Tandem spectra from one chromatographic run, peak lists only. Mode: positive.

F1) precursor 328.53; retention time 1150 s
- ++++ [above 60% of base peak]: 311.24 / 313.14
- +++ [25-60%]: 252.91 / 254.17 / 283.75 / 298.14 / 305.03 / 309.11 / 314.58 / 319.82

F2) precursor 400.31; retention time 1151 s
- ++++ [above 60% of base peak]: 340.37
- +++ [25-60%]: 338.41 / 339.49 / 341.44 / 381.20 / 383.24
- ++ [5-25%]: 338.70 / 340.59 / 382.35 / 384.17

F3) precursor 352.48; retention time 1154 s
- ++++ [above 60% of base peak]: 329.33
- ++ [5-25%]: 329.58 / 330.34 / 333.18 / 335.27 / 345.76
- + [below 5%]: 331.44 / 332.13 / 335.69 / 336.11

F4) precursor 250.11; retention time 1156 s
- ++++ [above 60% of base peak]: 232.88 / 239.84 / 242.26
- +++ [25-60%]: 227.08 / 228.09 / 231.04 / 231.55 / 240.32
- ++ [5-25%]: 115.52 / 210.25

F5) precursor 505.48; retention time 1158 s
- ++++ [above 60% of base peak]: 487.22 / 488.15 / 489.19
- +++ [25-60%]: 444.02 / 455.09 / 461.28 / 477.88 / 486.31 / 494.84 / 495.17

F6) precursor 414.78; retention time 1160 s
- ++++ [above 60% of base peak]: 312.36 / 354.42
- +++ [25-60%]: 326.42 / 352.38 / 356.41 / 395.36
- ++ [5-25%]: 354.67 / 396.32 / 397.27 / 407.18

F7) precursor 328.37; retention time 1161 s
- ++++ [above 60% of base peak]: 282.33 / 288.25 / 304.93 / 311.71
- +++ [25-60%]: 179.51 / 217.15 / 283.40 / 291.51 / 309.22 / 311.20

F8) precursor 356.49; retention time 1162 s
- ++++ [above 60% of base peak]: 277.64 / 303.13 / 333.62 / 337.17 / 338.19 / 340.12 / 343.13 / 347.64
- +++ [25-60%]: 310.05 / 328.13

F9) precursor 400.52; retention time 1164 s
- ++++ [above 60% of base peak]: 338.43 / 340.41
- +++ [25-60%]: 339.41 / 381.16 / 383.45
- ++ [5-25%]: 341.40 / 365.30 / 368.40 / 382.27 / 382.99

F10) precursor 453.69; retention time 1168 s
- ++++ [above 60% of base peak]: 435.27
- +++ [25-60%]: 436.22
- ++ [5-25%]: 299.32 / 409.19 / 411.46 / 434.19 / 435.52 / 437.32 / 443.16 / 445.74

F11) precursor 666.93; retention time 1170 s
- ++++ [above 60% of base peak]: 647.29 / 648.31
- +++ [25-60%]: 339.33 / 429.12 / 553.28 / 609.46 / 629.31 / 646.73 / 651.50 / 657.61

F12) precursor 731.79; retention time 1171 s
- ++++ [above 60% of base peak]: 541.25 / 547.76 / 658.33 / 672.01 / 681.88 / 698.28 / 699.43 / 712.20 / 721.21 / 722.38

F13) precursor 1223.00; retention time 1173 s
- ++++ [above 60% of base peak]: 1222.91
- +++ [25-60%]: 1040.13 / 1223.17
- ++ [5-25%]: 878.10
- + [below 5%]: 695.95 / 879.10 / 1040.40 / 1041.13

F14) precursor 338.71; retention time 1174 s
- ++++ [above 60% of base peak]: 303.37 / 321.35
- ++ [5-25%]: 177.39 / 209.28 / 247.29 / 282.33 / 304.40 / 320.23 / 321.58 / 322.40

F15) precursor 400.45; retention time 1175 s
- ++++ [above 60% of base peak]: 338.42 / 340.39 / 383.33
- +++ [25-60%]: 339.45 / 341.38 / 368.38 / 382.44
- ++ [5-25%]: 340.65 / 381.12 / 384.30

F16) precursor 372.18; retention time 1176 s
- ++++ [above 60% of base peak]: 310.40 / 312.40
- +++ [25-60%]: 311.39
- ++ [5-25%]: 313.33 / 323.26 / 337.31 / 354.26 / 355.33 / 355.75 / 364.29

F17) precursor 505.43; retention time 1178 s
- ++++ [above 60% of base peak]: 455.65 / 461.20 / 468.69 / 480.92 / 486.25 / 487.14 / 488.20 / 488.99
- +++ [25-60%]: 487.44 / 495.91

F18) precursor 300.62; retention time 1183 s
- ++++ [above 60% of base peak]: 281.27 / 283.08
- +++ [25-60%]: 137.46 / 219.26 / 240.24 / 263.07 / 282.26 / 283.76 / 284.21 / 291.08

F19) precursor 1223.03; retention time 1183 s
- ++++ [above 60% of base peak]: 1222.91
- +++ [25-60%]: 1040.15 / 1223.18
- ++ [5-25%]: 878.07
- + [below 5%]: 878.33 / 879.03 / 1040.40 / 1041.15

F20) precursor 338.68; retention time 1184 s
- ++++ [above 60% of base peak]: 303.34 / 321.37
- +++ [25-60%]: 322.38
- ++ [5-25%]: 149.42 / 177.42 / 303.62 / 304.36 / 316.77 / 321.62
- + [below 5%]: 207.37

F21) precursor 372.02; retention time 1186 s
- ++++ [above 60% of base peak]: 310.42 / 312.40
- +++ [25-60%]: 311.29 / 355.26
- ++ [5-25%]: 312.66 / 313.37 / 325.17 / 334.11 / 337.34 / 354.30

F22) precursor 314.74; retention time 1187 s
- ++++ [above 60% of base peak]: 269.17 / 295.17 / 296.27 / 297.26 / 299.42
- +++ [25-60%]: 205.01 / 261.13 / 293.27 / 302.13 / 303.00

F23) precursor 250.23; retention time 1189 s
- ++++ [above 60% of base peak]: 239.85
- +++ [25-60%]: 209.16 / 228.01 / 232.24 / 233.16 / 240.79 / 241.32 / 241.85
- ++ [5-25%]: 191.30 / 227.12

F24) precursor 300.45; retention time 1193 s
- ++++ [above 60% of base peak]: 281.30 / 283.21 / 290.78
- +++ [25-60%]: 212.28 / 225.14 / 239.02 / 243.07 / 278.79 / 282.56 / 284.14

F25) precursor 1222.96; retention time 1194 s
- ++++ [above 60% of base peak]: 1222.90
- +++ [25-60%]: 1040.15 / 1223.17
- ++ [5-25%]: 878.10 / 1041.20
- + [below 5%]: 716.07 / 1040.41

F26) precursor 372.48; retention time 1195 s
- ++++ [above 60% of base peak]: 310.43 / 312.40
- +++ [25-60%]: 311.42 / 355.31
- ++ [5-25%]: 312.73 / 313.40 / 336.17 / 337.18 / 354.27 / 356.25

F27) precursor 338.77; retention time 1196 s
- ++++ [above 60% of base peak]: 303.41 / 321.39
- ++ [5-25%]: 163.38 / 219.44 / 240.19 / 254.32 / 303.67 / 304.40 / 317.28 / 322.36

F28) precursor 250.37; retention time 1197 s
- ++++ [above 60% of base peak]: 239.80 / 240.46 / 240.85
- +++ [25-60%]: 115.73 / 209.18 / 227.14 / 232.26 / 233.19 / 241.83 / 242.38

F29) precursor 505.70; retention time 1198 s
- ++++ [above 60% of base peak]: 487.28
- +++ [25-60%]: 466.56 / 481.79 / 486.17 / 487.72 / 489.74 / 490.20 / 491.97 / 497.13 / 498.63

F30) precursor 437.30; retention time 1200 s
- ++++ [above 60% of base peak]: 395.42 / 421.27
- +++ [25-60%]: 250.26 / 303.15 / 386.26 / 411.36 / 416.53 / 419.27 / 420.21 / 428.82

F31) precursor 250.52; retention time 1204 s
- ++++ [above 60% of base peak]: 233.32 / 240.85
- +++ [25-60%]: 115.60 / 209.08 / 227.09 / 228.83 / 234.18 / 236.76 / 239.81 / 241.93

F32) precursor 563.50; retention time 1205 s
- ++++ [above 60% of base peak]: 437.13 / 505.25 / 518.13 / 525.11 / 544.26 / 545.47 / 547.43 / 548.57
- +++ [25-60%]: 488.28 / 521.19

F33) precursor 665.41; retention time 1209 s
- ++++ [above 60% of base peak]: 551.39 / 607.43
- +++ [25-60%]: 437.25 / 523.55 / 524.47 / 552.34 / 608.40 / 646.34 / 647.36 / 648.35

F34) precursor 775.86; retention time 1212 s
- ++++ [above 60% of base peak]: 639.89 / 740.76
- +++ [25-60%]: 590.43 / 634.32 / 680.26 / 701.52 / 713.27 / 714.32 / 757.51 / 762.26

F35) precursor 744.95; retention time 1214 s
- ++++ [above 60% of base peak]: 677.53 / 727.64 / 730.82 / 733.90 / 736.86
- +++ [25-60%]: 554.71 / 603.20 / 724.89 / 725.47 / 726.37

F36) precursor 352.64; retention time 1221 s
- ++++ [above 60% of base peak]: 329.38
- ++ [5-25%]: 329.65 / 330.38 / 331.25
- + [below 5%]: 175.39 / 265.76 / 293.14 / 309.44 / 317.68 / 330.74

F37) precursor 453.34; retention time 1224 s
- ++++ [above 60% of base peak]: 435.29
- ++ [5-25%]: 299.40 / 338.27 / 411.47 / 435.53 / 436.30 / 436.54 / 437.32 / 438.77
- + [below 5%]: 394.63

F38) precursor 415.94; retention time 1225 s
- ++++ [above 60% of base peak]: 312.39 / 354.43
- +++ [25-60%]: 356.44 / 397.31
- ++ [5-25%]: 312.64 / 313.38 / 326.45 / 354.68 / 355.42 / 396.34

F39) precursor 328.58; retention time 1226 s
- ++++ [above 60% of base peak]: 281.13 / 286.76 / 292.08 / 299.20 / 308.01 / 310.32 / 311.26 / 312.06 / 319.00 / 321.01

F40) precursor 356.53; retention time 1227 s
- ++++ [above 60% of base peak]: 289.16 / 337.22
- +++ [25-60%]: 269.07 / 311.22 / 314.08 / 327.57 / 332.28 / 334.15 / 340.11 / 354.43

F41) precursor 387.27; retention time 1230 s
- ++++ [above 60% of base peak]: 369.34
- +++ [25-60%]: 370.32
- ++ [5-25%]: 298.43 / 331.14 / 351.35 / 352.36 / 368.30 / 369.55 / 370.71
- + [below 5%]: 371.20

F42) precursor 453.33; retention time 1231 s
- ++++ [above 60% of base peak]: 435.25
- ++ [5-25%]: 299.33 / 411.50 / 435.52 / 436.27 / 436.53
- + [below 5%]: 319.29 / 409.32 / 430.81 / 437.34

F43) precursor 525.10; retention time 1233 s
- ++++ [above 60% of base peak]: 517.71
- +++ [25-60%]: 487.08 / 490.30 / 496.19 / 506.24 / 506.75 / 507.29 / 513.13 / 513.88 / 514.46

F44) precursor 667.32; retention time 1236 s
- ++++ [above 60% of base peak]: 438.23 / 524.48 / 647.30
- +++ [25-60%]: 339.32 / 429.11 / 437.24 / 609.45 / 648.35 / 656.80 / 657.72

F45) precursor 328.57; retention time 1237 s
- ++++ [above 60% of base peak]: 269.27 / 271.50 / 311.41 / 318.13
- +++ [25-60%]: 231.26 / 233.26 / 259.42 / 270.01 / 282.51 / 293.03

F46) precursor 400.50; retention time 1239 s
- ++++ [above 60% of base peak]: 338.45 / 340.42
- +++ [25-60%]: 383.28
- ++ [5-25%]: 338.67 / 339.48 / 340.66 / 341.40 / 368.36 / 382.33 / 384.30

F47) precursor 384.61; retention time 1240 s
- ++++ [above 60% of base peak]: 285.15 / 367.11 / 368.33 / 368.55 / 369.36
- +++ [25-60%]: 298.39 / 311.21 / 324.32 / 356.14 / 367.46

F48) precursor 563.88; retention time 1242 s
- ++++ [above 60% of base peak]: 468.15 / 505.45 / 530.21 / 537.76 / 539.38 / 544.32 / 545.25 / 546.23 / 546.86 / 548.41

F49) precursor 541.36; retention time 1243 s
- ++++ [above 60% of base peak]: 233.24
- +++ [25-60%]: 175.22 / 291.20 / 349.25 / 428.56 / 483.37 / 494.18 / 522.36 / 523.54 / 532.13

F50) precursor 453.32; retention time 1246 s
- ++++ [above 60% of base peak]: 435.31
- +++ [25-60%]: 436.24
- ++ [5-25%]: 299.30 / 411.41 / 418.73 / 435.54 / 436.55
- + [below 5%]: 319.05 / 331.11 / 437.34

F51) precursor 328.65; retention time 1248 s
- ++++ [above 60% of base peak]: 283.37
- +++ [25-60%]: 199.76 / 201.13 / 237.38 / 262.26 / 283.65 / 286.24 / 294.19 / 310.30 / 319.26

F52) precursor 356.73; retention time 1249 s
- ++++ [above 60% of base peak]: 337.23
- +++ [25-60%]: 305.28 / 309.30 / 311.35 / 313.94 / 326.63 / 332.30 / 338.40 / 339.27 / 340.27

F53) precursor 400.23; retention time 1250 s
- ++++ [above 60% of base peak]: 338.45 / 340.41
- +++ [25-60%]: 339.40 / 341.42 / 383.28
- ++ [5-25%]: 338.66 / 340.66 / 365.40 / 381.30 / 382.33

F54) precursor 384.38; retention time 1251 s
- ++++ [above 60% of base peak]: 254.39 / 298.35 / 339.35 / 364.85 / 365.32 / 366.17 / 367.64 / 368.37 / 373.96
- +++ [25-60%]: 362.74

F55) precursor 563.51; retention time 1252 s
- ++++ [above 60% of base peak]: 429.28 / 506.31 / 544.85 / 545.48 / 546.15 / 547.25 / 555.29 / 563.37
- +++ [25-60%]: 448.30 / 521.22

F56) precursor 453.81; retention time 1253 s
- ++++ [above 60% of base peak]: 435.26
- ++ [5-25%]: 299.33 / 411.45 / 435.53 / 436.24 / 437.29
- + [below 5%]: 300.35 / 436.55 / 437.65 / 443.22

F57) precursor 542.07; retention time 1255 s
- ++++ [above 60% of base peak]: 233.22 / 291.27 / 428.49
- +++ [25-60%]: 175.29 / 349.22 / 521.36 / 523.89 / 525.30 / 532.19 / 533.51

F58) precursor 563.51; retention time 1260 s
- ++++ [above 60% of base peak]: 505.41 / 545.37 / 563.34
- +++ [25-60%]: 240.13 / 371.28 / 429.30 / 488.37 / 544.26 / 546.13 / 554.11

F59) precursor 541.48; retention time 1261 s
- ++++ [above 60% of base peak]: 233.25
- +++ [25-60%]: 175.30 / 291.20 / 349.26 / 428.56 / 445.26 / 447.76 / 523.40 / 524.19 / 526.07

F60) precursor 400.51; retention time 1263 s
- ++++ [above 60% of base peak]: 338.44 / 340.41
- +++ [25-60%]: 341.36 / 383.35
- ++ [5-25%]: 338.69 / 339.45 / 340.66 / 365.40 / 381.30 / 382.42

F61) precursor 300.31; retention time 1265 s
- ++++ [above 60% of base peak]: 241.13 / 243.16 / 281.22 / 282.18 / 292.75
- +++ [25-60%]: 240.35 / 253.18 / 283.45 / 285.51 / 294.51

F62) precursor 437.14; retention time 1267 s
- ++++ [above 60% of base peak]: 299.32 / 303.15
- +++ [25-60%]: 250.19 / 357.41 / 395.39 / 417.31 / 418.10 / 427.93 / 428.51
- ++ [5-25%]: 418.52

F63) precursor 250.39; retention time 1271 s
- ++++ [above 60% of base peak]: 142.01 / 223.26 / 231.16 / 232.91 / 233.32 / 234.12 / 239.63 / 240.85 / 241.91
- +++ [25-60%]: 240.41

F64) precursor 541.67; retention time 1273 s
- ++++ [above 60% of base peak]: 233.15 / 291.28 / 525.26
- +++ [25-60%]: 175.32 / 349.23 / 424.74 / 428.46 / 523.32 / 532.40 / 532.93

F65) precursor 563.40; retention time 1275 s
- ++++ [above 60% of base peak]: 526.83 / 545.26 / 546.33 / 561.41
- +++ [25-60%]: 383.24 / 446.30 / 488.18 / 528.78 / 547.52 / 563.43

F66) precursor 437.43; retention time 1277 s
- ++++ [above 60% of base peak]: 303.21 / 395.40 / 419.21 / 421.27
- +++ [25-60%]: 297.72 / 357.36 / 415.35 / 420.05 / 422.23 / 428.16

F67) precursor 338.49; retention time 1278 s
- ++++ [above 60% of base peak]: 303.34 / 321.35
- +++ [25-60%]: 316.79 / 317.26 / 322.27
- ++ [5-25%]: 191.43 / 235.30 / 291.14 / 319.16 / 321.53

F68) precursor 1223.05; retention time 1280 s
- ++++ [above 60% of base peak]: 1222.88
- +++ [25-60%]: 1040.15 / 1223.16
- ++ [5-25%]: 878.12
- + [below 5%]: 716.04 / 1040.39 / 1041.14

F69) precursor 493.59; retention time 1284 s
- ++++ [above 60% of base peak]: 195.16 / 475.26
- +++ [25-60%]: 299.33 / 401.27
- ++ [5-25%]: 195.42 / 457.03 / 475.64 / 476.31 / 477.24 / 484.63

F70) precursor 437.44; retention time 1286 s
- ++++ [above 60% of base peak]: 303.18
- +++ [25-60%]: 338.36 / 387.66 / 395.47 / 419.16 / 423.22
- ++ [5-25%]: 355.15 / 365.76 / 395.65 / 428.84

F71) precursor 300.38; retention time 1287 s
- ++++ [above 60% of base peak]: 281.24 / 282.24
- +++ [25-60%]: 225.34 / 240.32 / 243.28 / 244.20 / 266.51 / 273.21 / 283.44 / 291.80

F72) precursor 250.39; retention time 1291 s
- ++++ [above 60% of base peak]: 209.04 / 241.33
- +++ [25-60%]: 115.63 / 151.39 / 163.47 / 220.38 / 228.24 / 229.76 / 234.90 / 238.10

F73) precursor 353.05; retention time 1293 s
- ++++ [above 60% of base peak]: 329.35
- ++ [5-25%]: 329.57 / 330.30 / 330.69 / 331.32 / 335.17
- + [below 5%]: 331.68 / 337.21 / 342.39 / 343.77

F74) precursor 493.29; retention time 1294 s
- ++++ [above 60% of base peak]: 195.18 / 475.24
- +++ [25-60%]: 401.23
- ++ [5-25%]: 299.21 / 437.20 / 456.84 / 475.62 / 476.25 / 477.26 / 479.60

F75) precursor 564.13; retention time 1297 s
- ++++ [above 60% of base peak]: 487.39 / 529.23 / 544.75 / 545.56 / 550.34
- +++ [25-60%]: 429.29 / 519.20 / 541.63 / 543.37 / 554.90

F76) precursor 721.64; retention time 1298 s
- ++++ [above 60% of base peak]: 705.42
- +++ [25-60%]: 510.27 / 635.46 / 683.14 / 684.37 / 686.22 / 686.82 / 703.50 / 706.30 / 711.01

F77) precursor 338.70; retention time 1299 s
- ++++ [above 60% of base peak]: 303.37 / 321.35
- +++ [25-60%]: 316.82
- ++ [5-25%]: 254.33 / 304.28 / 317.22 / 317.80 / 321.71 / 322.25 / 332.88

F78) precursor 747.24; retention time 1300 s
- ++++ [above 60% of base peak]: 537.51
- +++ [25-60%]: 537.81 / 677.51 / 678.52 / 729.50 / 747.60
- ++ [5-25%]: 554.78 / 593.36 / 726.64 / 728.06

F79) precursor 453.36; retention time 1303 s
- ++++ [above 60% of base peak]: 435.27
- +++ [25-60%]: 436.25
- ++ [5-25%]: 299.29 / 411.42 / 435.52
- + [below 5%]: 300.39 / 319.20 / 393.39 / 434.41 / 437.25

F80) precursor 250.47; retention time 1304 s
- ++++ [above 60% of base peak]: 240.42 / 241.90
- +++ [25-60%]: 189.38 / 209.07 / 227.99 / 231.14 / 233.26 / 234.14 / 239.97 / 240.83

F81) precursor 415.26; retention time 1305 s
- ++++ [above 60% of base peak]: 354.37 / 396.32 / 397.28
- +++ [25-60%]: 295.23 / 312.40 / 356.42 / 395.44 / 398.32 / 399.23 / 405.69

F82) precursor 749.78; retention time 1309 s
- ++++ [above 60% of base peak]: 537.52
- +++ [25-60%]: 538.60
- ++ [5-25%]: 515.32 / 537.79 / 713.40 / 714.61 / 729.77 / 740.28 / 741.93 / 749.76

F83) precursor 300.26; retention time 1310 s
- ++++ [above 60% of base peak]: 243.29 / 281.09
- +++ [25-60%]: 129.63 / 185.38 / 190.28 / 198.13 / 269.13 / 279.63 / 283.20 / 292.95

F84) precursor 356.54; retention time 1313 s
- ++++ [above 60% of base peak]: 310.19 / 313.26 / 334.77 / 339.29 / 350.76 / 354.39
- +++ [25-60%]: 283.74 / 312.26 / 325.51 / 343.88

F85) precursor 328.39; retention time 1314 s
- ++++ [above 60% of base peak]: 112.23 / 281.14 / 283.24 / 288.78 / 310.09 / 311.22 / 313.36 / 314.26 / 316.65
- +++ [25-60%]: 228.26

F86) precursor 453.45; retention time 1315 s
- ++++ [above 60% of base peak]: 435.28
- +++ [25-60%]: 436.27
- ++ [5-25%]: 299.30 / 411.39 / 435.53 / 436.52 / 437.39
- + [below 5%]: 319.12 / 429.13 / 434.39

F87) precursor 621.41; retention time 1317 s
- ++++ [above 60% of base peak]: 621.44
- +++ [25-60%]: 437.14 / 487.43 / 524.26 / 545.31 / 563.47 / 585.81 / 596.63 / 602.21 / 603.17

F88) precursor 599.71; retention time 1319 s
- ++++ [above 60% of base peak]: 233.32 / 291.25 / 580.22 / 582.54
- +++ [25-60%]: 349.25 / 439.63 / 537.63 / 542.59 / 581.56 / 589.89

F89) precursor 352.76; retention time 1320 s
- ++++ [above 60% of base peak]: 329.43
- ++ [5-25%]: 203.32 / 309.29 / 310.32 / 329.66 / 330.37 / 335.31
- + [below 5%]: 321.23 / 324.31 / 331.80

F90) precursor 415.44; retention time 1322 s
- ++++ [above 60% of base peak]: 354.45 / 396.37 / 397.31
- +++ [25-60%]: 119.58 / 295.17 / 312.31 / 355.42 / 356.45 / 398.31 / 408.39

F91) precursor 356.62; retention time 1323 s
- ++++ [above 60% of base peak]: 308.76 / 310.33 / 311.61 / 324.09 / 330.01 / 334.88 / 336.96 / 337.95
- +++ [25-60%]: 149.50 / 303.13

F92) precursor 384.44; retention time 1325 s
- ++++ [above 60% of base peak]: 338.42 / 369.30
- +++ [25-60%]: 283.46 / 298.36 / 324.61 / 361.18 / 365.27 / 366.33 / 367.64 / 382.39

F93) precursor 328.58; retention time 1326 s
- ++++ [above 60% of base peak]: 305.10 / 310.00
- +++ [25-60%]: 310.34 / 311.22 / 312.08
- ++ [5-25%]: 116.65 / 247.13 / 309.23 / 313.20 / 328.70

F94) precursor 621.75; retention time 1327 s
- ++++ [above 60% of base peak]: 621.45
- ++ [5-25%]: 437.23 / 445.19 / 487.30 / 563.45 / 587.15 / 602.01 / 605.18 / 614.41 / 621.67

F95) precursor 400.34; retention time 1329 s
- ++++ [above 60% of base peak]: 338.46 / 340.40 / 383.34
- +++ [25-60%]: 339.45 / 341.45
- ++ [5-25%]: 338.76 / 340.67 / 365.36 / 381.41 / 384.36

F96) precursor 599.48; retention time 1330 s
- ++++ [above 60% of base peak]: 175.31 / 233.19 / 291.22 / 309.32 / 349.26 / 561.43 / 562.62 / 579.50 / 581.37 / 584.25

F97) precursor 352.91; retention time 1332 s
- ++++ [above 60% of base peak]: 329.40
- ++ [5-25%]: 309.24 / 329.65 / 330.40 / 330.87 / 331.97 / 334.13 / 335.75
- + [below 5%]: 310.44 / 333.21

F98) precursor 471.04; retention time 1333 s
- ++++ [above 60% of base peak]: 435.28
- +++ [25-60%]: 299.34 / 453.25
- ++ [5-25%]: 435.56 / 436.29 / 451.20 / 451.68 / 454.28
- + [below 5%]: 300.26 / 396.50

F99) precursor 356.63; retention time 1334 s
- ++++ [above 60% of base peak]: 301.26 / 311.53 / 321.61 / 346.29 / 354.42
- +++ [25-60%]: 121.54 / 294.14 / 311.01 / 322.26 / 325.53

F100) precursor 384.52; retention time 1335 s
- ++++ [above 60% of base peak]: 298.30 / 338.41 / 339.35 / 365.20 / 366.31 / 369.31 / 382.39
- +++ [25-60%]: 340.51 / 351.49 / 368.32

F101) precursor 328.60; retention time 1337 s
- ++++ [above 60% of base peak]: 306.75 / 309.15 / 310.24 / 311.19
- +++ [25-60%]: 209.38 / 287.01 / 300.63 / 312.12 / 316.63 / 318.76

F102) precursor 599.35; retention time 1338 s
- ++++ [above 60% of base peak]: 233.25
- +++ [25-60%]: 175.28 / 291.21 / 349.13 / 472.13 / 565.30 / 579.46 / 582.29 / 589.89 / 590.26

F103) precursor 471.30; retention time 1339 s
- ++++ [above 60% of base peak]: 435.31
- +++ [25-60%]: 299.30 / 436.26 / 453.28
- ++ [5-25%]: 300.31 / 435.55 / 451.41 / 453.53 / 454.28
- + [below 5%]: 452.42

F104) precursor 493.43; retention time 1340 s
- ++++ [above 60% of base peak]: 195.16 / 475.29
- +++ [25-60%]: 401.23
- ++ [5-25%]: 177.19 / 299.37 / 339.29 / 437.19 / 475.61 / 476.27 / 477.29

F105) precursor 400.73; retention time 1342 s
- ++++ [above 60% of base peak]: 338.45 / 340.41
- +++ [25-60%]: 339.42 / 383.33
- ++ [5-25%]: 338.70 / 340.65 / 341.41 / 365.37 / 381.23 / 384.33

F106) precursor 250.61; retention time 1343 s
- ++++ [above 60% of base peak]: 192.38 / 209.01 / 231.23 / 233.15 / 234.25 / 241.67
- +++ [25-60%]: 136.03 / 187.38 / 209.29 / 210.27

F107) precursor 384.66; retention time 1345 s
- ++++ [above 60% of base peak]: 351.34 / 367.27 / 368.32 / 369.31
- +++ [25-60%]: 287.07 / 364.66 / 365.46 / 375.75 / 377.13 / 382.44

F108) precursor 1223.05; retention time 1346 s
- ++++ [above 60% of base peak]: 1222.91
- +++ [25-60%]: 1040.16 / 1223.19
- ++ [5-25%]: 878.14 / 1041.15
- + [below 5%]: 716.08 / 858.10 / 879.14 / 1040.39 / 1182.51

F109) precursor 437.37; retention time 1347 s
- ++++ [above 60% of base peak]: 303.18
- +++ [25-60%]: 395.46
- ++ [5-25%]: 299.40 / 300.36 / 304.10 / 413.54 / 417.77 / 419.31 / 421.40 / 429.89

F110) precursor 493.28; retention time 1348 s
- ++++ [above 60% of base peak]: 195.15 / 475.29
- +++ [25-60%]: 401.27 / 476.30
- ++ [5-25%]: 177.17 / 299.29 / 402.25 / 475.53 / 477.25 / 479.57

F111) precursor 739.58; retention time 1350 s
- ++++ [above 60% of base peak]: 541.39 / 547.80 / 721.48 / 731.47 / 737.58
- +++ [25-60%]: 554.78 / 648.03 / 704.86 / 722.62 / 730.94

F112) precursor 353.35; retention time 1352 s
- ++++ [above 60% of base peak]: 329.34
- ++ [5-25%]: 329.61 / 330.35 / 330.71 / 331.26
- + [below 5%]: 309.18 / 310.36 / 331.81 / 333.24 / 336.16

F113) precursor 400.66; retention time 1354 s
- ++++ [above 60% of base peak]: 338.45 / 340.40 / 383.34
- +++ [25-60%]: 341.40
- ++ [5-25%]: 338.67 / 339.43 / 340.67 / 365.39 / 382.34 / 384.40

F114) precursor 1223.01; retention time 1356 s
- ++++ [above 60% of base peak]: 1222.98
- +++ [25-60%]: 1040.14
- ++ [5-25%]: 878.10 / 1223.26
- + [below 5%]: 716.00 / 1040.38

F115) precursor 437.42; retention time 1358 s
- ++++ [above 60% of base peak]: 303.12
- +++ [25-60%]: 395.48 / 417.66 / 421.33
- ++ [5-25%]: 250.33 / 300.28 / 357.39 / 365.38 / 419.32 / 420.06

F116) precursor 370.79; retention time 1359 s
- ++++ [above 60% of base peak]: 268.34 / 327.24 / 334.06 / 352.17 / 353.12
- +++ [25-60%]: 319.21 / 352.52 / 354.28 / 355.01 / 363.09

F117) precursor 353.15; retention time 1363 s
- ++++ [above 60% of base peak]: 329.36
- ++ [5-25%]: 329.66 / 330.29 / 330.58 / 331.31
- + [below 5%]: 293.26 / 310.18 / 333.31 / 334.22 / 335.24

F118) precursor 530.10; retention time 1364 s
- ++++ [above 60% of base peak]: 516.06 / 519.84 / 520.95
- +++ [25-60%]: 478.18 / 511.23 / 513.27 / 517.58 / 519.41 / 521.35 / 521.79

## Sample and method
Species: Actinobacteria
Acquired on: amaZon ETD
Preparation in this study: 1 L cultures in IPS-2 medium extracted with EtOAc or BuOH; 100 ug analysed by LC-MS/MS on amaZon ETD ion trap.
Sample: method: amaZon ETD ion trap; strain: CNT335; medium: IPS-2; extract: butanol
Data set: actinomycete CNQ796, CNQ027, CNP993, CNP994, CNT335, CNX449, CNX657 extracts
Repository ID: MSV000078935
